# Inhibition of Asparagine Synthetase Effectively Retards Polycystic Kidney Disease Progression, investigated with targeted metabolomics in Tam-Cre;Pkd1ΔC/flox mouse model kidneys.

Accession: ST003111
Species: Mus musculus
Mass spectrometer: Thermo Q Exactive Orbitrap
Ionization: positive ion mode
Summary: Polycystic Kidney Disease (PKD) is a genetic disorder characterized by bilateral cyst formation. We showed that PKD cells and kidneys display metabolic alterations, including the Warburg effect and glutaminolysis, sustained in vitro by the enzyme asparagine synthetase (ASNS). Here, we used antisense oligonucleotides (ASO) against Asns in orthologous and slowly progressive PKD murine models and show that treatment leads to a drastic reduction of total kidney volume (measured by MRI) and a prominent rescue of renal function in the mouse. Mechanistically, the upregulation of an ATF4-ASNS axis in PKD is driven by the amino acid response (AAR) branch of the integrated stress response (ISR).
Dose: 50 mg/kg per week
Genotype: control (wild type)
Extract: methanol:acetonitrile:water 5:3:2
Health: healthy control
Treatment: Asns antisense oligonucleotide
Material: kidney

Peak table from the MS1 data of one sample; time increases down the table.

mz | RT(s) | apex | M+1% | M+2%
125.964 | 229 | 4.5e5 | - | -
166.991 | 229 | 4.4e5 | - | -
416.175 | 229 | 3.8e5 | - | -
401.727 | 229 | 3.0e5 | - | -
178.991 | 229 | 1.2e6 | - | -
400.266 | 229 | 1.0e6 | - | -
418.748 | 229 | 6.8e5 | - | -
181.996 | 229 | 6.5e5 | - | -
294.072 | 229 | 5.0e5 | - | -
119.515 | 229 | 4.2e5 | - | -
193.504 | 229 | 4.2e5 | - | -
191.001 | 229 | 4.0e5 | - | -
393.740 | 229 | 2.9e5 | - | -
352.291 | 229 | 2.8e5 | - | -
297.132 | 229 | 2.4e5 | - | -
113.029 | 229 | 2.3e5 | - | -
379.251 | 229 | 2.1e5 | - | -
68.993 | 229 | 2.0e6 | - | -
300.633 | 229 | 1.4e6 | 22 | -
119.029 | 229 | 5.8e5 | - | -
301.631 | 229 | 5.1e5 | - | -
451.165 | 229 | 4.0e5 | - | -
410.226 | 229 | 2.7e5 | - | -
132.102 | 229 | 2.1e5 | - | -
288.633 | 230 | 8.5e5 | 24 | -
349.596 | 230 | 6.0e5 | 37 | -
289.631 | 230 | 5.0e5 | - | -
337.595 | 230 | 4.8e5 | - | -
279.647 | 230 | 4.5e5 | - | -
291.647 | 230 | 4.3e5 | - | -
464.313 | 230 | 3.8e5 | - | -
424.767 | 230 | 2.1e5 | - | -
89.002 | 230 | 1.8e5 | - | -
341.924 | 230 | 1.7e5 | - | -
79.018 | 230 | 1.1e5 | - | -
77.999 | 230 | 2.0e6 | - | -
494.324 | 230 | 1.0e6 | 20 | -
286.635 | 230 | 4.8e5 | - | -
259.620 | 230 | 1.9e5 | - | -
274.625 | 230 | 7.3e5 | - | -
